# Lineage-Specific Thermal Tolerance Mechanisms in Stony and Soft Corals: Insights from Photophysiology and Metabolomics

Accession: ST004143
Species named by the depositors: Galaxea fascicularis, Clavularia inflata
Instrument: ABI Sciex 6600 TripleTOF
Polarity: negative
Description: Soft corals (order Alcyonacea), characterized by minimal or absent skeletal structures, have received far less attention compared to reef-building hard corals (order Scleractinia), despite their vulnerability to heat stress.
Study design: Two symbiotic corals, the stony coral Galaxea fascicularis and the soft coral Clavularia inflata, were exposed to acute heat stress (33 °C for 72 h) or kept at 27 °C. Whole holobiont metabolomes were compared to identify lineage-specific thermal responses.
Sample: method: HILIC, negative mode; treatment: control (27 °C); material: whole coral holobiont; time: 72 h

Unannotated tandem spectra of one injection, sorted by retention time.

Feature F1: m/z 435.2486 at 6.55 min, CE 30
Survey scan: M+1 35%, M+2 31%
399.2588 / 999; 399.2775 / 568; 381.2696 / 368; 59.0136 / 300; 153.0625 / 271; 381.2507 / 254; 381.2594 / 254; 118.0555 / 160; 137.0724 / 128; 373.0340 / 106; 171.0400 / 72; 141.0209 / 33; 61.9870 / 22

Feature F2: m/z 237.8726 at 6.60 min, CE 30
219.8606 / 999; 61.9894 / 878; 159.8934 / 269; 159.9626 / 191; 228.9520 / 80; 224.7892 / 72; 223.7553 / 72; 221.8774 / 71; 223.9836 / 59; 222.2834 / 59; 226.2422 / 58; 219.9980 / 57; 176.0418 / 52; 154.0088 / 49

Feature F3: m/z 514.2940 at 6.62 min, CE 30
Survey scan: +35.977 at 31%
514.3006 / 999; 257.1621 / 147; 61.9917 / 108; 386.2386 / 90

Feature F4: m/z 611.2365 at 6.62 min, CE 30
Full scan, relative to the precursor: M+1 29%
611.2393 / 999; 581.2406 / 44; 265.1495 / 21; 581.2175 / 12; 142.0502 / 6

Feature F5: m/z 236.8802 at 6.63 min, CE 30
218.8599 / 999; 158.9600 / 856; 61.9889 / 368; 116.9251 / 217; 114.9694 / 213; 176.9698 / 149; 158.8900 / 129; 116.9330 / 109; 100.9313 / 103; 201.8548 / 88; 114.9794 / 66; 201.9415 / 58; 99.9279 / 41; 59.0167 / 32

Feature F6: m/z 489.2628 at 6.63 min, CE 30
459.2567 / 999; 489.2584 / 630; 347.0426 / 93; 144.0795 / 60; 471.2571 / 54; 429.2565 / 52; 59.0148 / 29; 441.2375 / 26; 160.0756 / 23

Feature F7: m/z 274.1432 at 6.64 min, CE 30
145.0606 / 999

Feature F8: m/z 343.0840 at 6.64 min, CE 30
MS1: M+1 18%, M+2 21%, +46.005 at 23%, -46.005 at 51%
201.0283 / 999; 59.0140 / 541

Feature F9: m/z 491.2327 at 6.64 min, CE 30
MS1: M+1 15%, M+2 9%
186.0399 / 999; 231.0970 / 156

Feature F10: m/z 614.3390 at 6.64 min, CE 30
537.1393 / 999

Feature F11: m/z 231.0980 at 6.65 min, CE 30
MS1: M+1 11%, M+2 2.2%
102.0538 / 999

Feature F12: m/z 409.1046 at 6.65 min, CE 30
238.0135 / 999; 59.0178 / 199

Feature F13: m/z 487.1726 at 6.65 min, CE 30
457.2643 / 999; 145.0627 / 914; 127.0506 / 395

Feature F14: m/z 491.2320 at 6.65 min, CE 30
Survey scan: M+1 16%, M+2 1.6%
186.0390 / 999; 231.0990 / 113; 99.0462 / 33; 230.0877 / 25

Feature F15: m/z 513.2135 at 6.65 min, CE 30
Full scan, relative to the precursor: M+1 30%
208.0247 / 999; 186.0399 / 984; 513.2131 / 654; 253.0767 / 505; 469.2853 / 500; 439.3046 / 484; 213.0876 / 337; 245.1225 / 271; 128.0371 / 196; 422.1039 / 119; 253.0622 / 92

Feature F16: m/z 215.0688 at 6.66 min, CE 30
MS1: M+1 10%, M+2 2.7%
126.0183 / 999

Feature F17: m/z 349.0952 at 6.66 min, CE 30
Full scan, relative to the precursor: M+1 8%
248.9759 / 999

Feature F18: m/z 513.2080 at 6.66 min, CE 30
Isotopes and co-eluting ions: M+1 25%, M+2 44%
395.0651 / 999; 186.1234 / 857; 253.0813 / 400; 226.0338 / 378; 186.0411 / 343; 226.0232 / 189

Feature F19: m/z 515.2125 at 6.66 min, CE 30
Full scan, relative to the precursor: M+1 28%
515.2114 / 999; 113.0339 / 299; 498.1832 / 251; 497.1924 / 209; 145.0660 / 102; 127.0521 / 63; 227.0201 / 56; 369.1486 / 36

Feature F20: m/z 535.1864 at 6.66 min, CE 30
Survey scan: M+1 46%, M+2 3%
461.2084 / 999; 476.1349 / 846; 417.0308 / 792; 208.0140 / 559; 535.1850 / 359

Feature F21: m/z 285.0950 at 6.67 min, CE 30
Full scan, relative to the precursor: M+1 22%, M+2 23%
208.0186 / 999; 140.0230 / 351; 182.0282 / 267; 59.0135 / 152; 138.0391 / 116

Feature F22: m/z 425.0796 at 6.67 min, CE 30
59.0167 / 999

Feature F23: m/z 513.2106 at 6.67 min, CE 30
407.0187 / 999; 395.0624 / 689; 483.3009 / 653; 477.0172 / 433

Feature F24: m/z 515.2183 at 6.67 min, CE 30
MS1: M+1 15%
515.2222 / 999; 498.1848 / 222; 238.0851 / 192; 241.0969 / 155; 126.0206 / 130; 145.0539 / 100; 255.0900 / 53; 113.0324 / 35

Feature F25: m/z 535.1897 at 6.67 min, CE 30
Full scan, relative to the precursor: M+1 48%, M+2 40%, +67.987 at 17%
535.2613 / 999

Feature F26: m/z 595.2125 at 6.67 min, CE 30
456.2118 / 999; 142.0495 / 836

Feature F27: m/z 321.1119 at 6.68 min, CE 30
146.0631 / 999

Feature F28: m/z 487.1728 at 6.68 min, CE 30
145.0607 / 999; 221.0698 / 658; 59.0189 / 425

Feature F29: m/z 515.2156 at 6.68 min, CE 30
515.2178 / 999; 369.1556 / 156; 145.0618 / 103; 241.0970 / 76; 497.2443 / 72; 497.2021 / 54; 384.1556 / 32; 127.0491 / 27; 113.0351 / 26; 238.0766 / 25; 498.2008 / 18; 241.0871 / 13

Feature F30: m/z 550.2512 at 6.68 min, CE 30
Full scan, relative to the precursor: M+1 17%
550.2688 / 999; 550.2229 / 105; 550.3010 / 105

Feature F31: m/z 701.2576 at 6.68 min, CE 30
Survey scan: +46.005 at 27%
220.0881 / 999; 701.2670 / 446; 345.1256 / 313

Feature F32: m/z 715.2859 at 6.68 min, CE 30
345.1334 / 999; 220.0746 / 798; 141.0228 / 639; 220.0892 / 266; 119.0338 / 196

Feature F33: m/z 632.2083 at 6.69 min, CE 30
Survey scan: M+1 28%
61.9885 / 999; 632.2000 / 279; 220.0788 / 45

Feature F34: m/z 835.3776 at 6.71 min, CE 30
265.1462 / 999; 835.3839 / 567; 141.0204 / 204; 131.0496 / 140

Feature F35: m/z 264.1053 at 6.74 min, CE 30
178.0510 / 999; 61.9888 / 842; 59.0168 / 466; 142.0146 / 255; 71.0179 / 60

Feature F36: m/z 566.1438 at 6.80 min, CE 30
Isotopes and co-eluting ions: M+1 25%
61.9872 / 999; 113.0221 / 224; 256.1314 / 97; 161.0439 / 77; 59.0131 / 70; 421.9578 / 62; 300.1917 / 52; 170.0408 / 39; 72.0090 / 38

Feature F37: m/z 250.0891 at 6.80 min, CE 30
179.0532 / 999; 148.0517 / 519; 220.1456 / 158; 41.9982 / 138

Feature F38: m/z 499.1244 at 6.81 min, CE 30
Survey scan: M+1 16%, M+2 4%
499.1261 / 999; 439.1066 / 91; 480.7723 / 26; 99.0077 / 6

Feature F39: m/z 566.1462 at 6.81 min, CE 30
61.9885 / 999; 96.9605 / 63

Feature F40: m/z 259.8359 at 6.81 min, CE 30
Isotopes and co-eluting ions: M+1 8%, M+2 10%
179.8802 / 999; 99.9262 / 61; 115.9198 / 34

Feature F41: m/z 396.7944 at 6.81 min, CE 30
96.9585 / 999; 336.8472 / 310; 254.8519 / 270

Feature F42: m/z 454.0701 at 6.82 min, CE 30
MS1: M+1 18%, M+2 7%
96.9583 / 999

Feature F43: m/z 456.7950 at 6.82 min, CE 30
216.9062 / 999; 358.8238 / 878; 336.8390 / 273; 336.8605 / 273; 96.9626 / 261; 238.8669 / 153

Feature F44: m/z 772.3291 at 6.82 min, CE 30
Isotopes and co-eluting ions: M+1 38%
772.3287 / 999; 754.3320 / 430; 451.2072 / 50; 695.2666 / 26; 579.2848 / 24; 615.2929 / 18; 576.7267 / 18; 597.3100 / 12

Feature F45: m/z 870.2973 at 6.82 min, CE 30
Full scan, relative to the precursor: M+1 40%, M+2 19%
772.3326 / 999; 754.3232 / 62

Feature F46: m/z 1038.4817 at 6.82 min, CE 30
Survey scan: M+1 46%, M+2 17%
940.7681 / 999; 772.3292 / 226

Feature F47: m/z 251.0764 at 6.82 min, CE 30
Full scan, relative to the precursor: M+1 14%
152.9191 / 999

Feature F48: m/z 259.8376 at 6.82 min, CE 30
179.8816 / 999; 99.9247 / 31

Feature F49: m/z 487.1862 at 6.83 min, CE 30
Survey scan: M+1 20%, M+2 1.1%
244.1024 / 999; 145.0605 / 308; 242.0745 / 298; 227.0788 / 289; 96.9585 / 126; 113.0394 / 68; 96.0095 / 63

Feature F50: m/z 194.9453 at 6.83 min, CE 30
96.9603 / 999; 79.9575 / 36

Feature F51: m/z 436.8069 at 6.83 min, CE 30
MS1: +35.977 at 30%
338.8438 / 999; 316.8604 / 810; 216.9012 / 670; 240.8830 / 543; 218.8981 / 414; 96.9603 / 207; 316.8875 / 187; 238.8754 / 162; 314.8574 / 62

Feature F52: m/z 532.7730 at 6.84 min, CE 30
434.7901 / 999; 336.8296 / 850; 336.8458 / 762; 434.8107 / 400; 216.9067 / 165

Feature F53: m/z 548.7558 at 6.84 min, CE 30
450.7760 / 999; 352.8047 / 295; 330.8477 / 245; 330.8331 / 163; 314.8835 / 159; 352.8211 / 105; 96.9577 / 66

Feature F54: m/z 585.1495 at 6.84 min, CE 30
487.1920 / 999; 96.9592 / 891; 96.9636 / 891

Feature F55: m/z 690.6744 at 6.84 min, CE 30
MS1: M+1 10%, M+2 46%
494.7496 / 999; 592.7134 / 506; 472.7581 / 136; 592.6748 / 101; 494.7838 / 93; 592.7637 / 41

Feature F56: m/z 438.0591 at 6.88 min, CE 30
257.0731 / 999; 245.0559 / 976; 213.0946 / 910; 219.9092 / 739; 170.0416 / 650; 114.0203 / 599; 291.0750 / 425; 96.9580 / 307; 102.0023 / 252; 128.0381 / 141

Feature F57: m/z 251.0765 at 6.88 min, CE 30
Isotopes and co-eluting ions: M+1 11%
96.9604 / 999

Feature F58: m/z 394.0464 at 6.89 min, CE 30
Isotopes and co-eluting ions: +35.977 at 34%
158.9262 / 999; 260.8692 / 640

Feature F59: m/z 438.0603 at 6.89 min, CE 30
245.0658 / 999; 96.9584 / 503; 86.0222 / 355

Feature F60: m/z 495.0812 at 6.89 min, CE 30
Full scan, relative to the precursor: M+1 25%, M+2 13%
346.0780 / 999; 348.0912 / 325; 239.0670 / 269; 148.0072 / 265; 314.0945 / 206; 188.0533 / 179
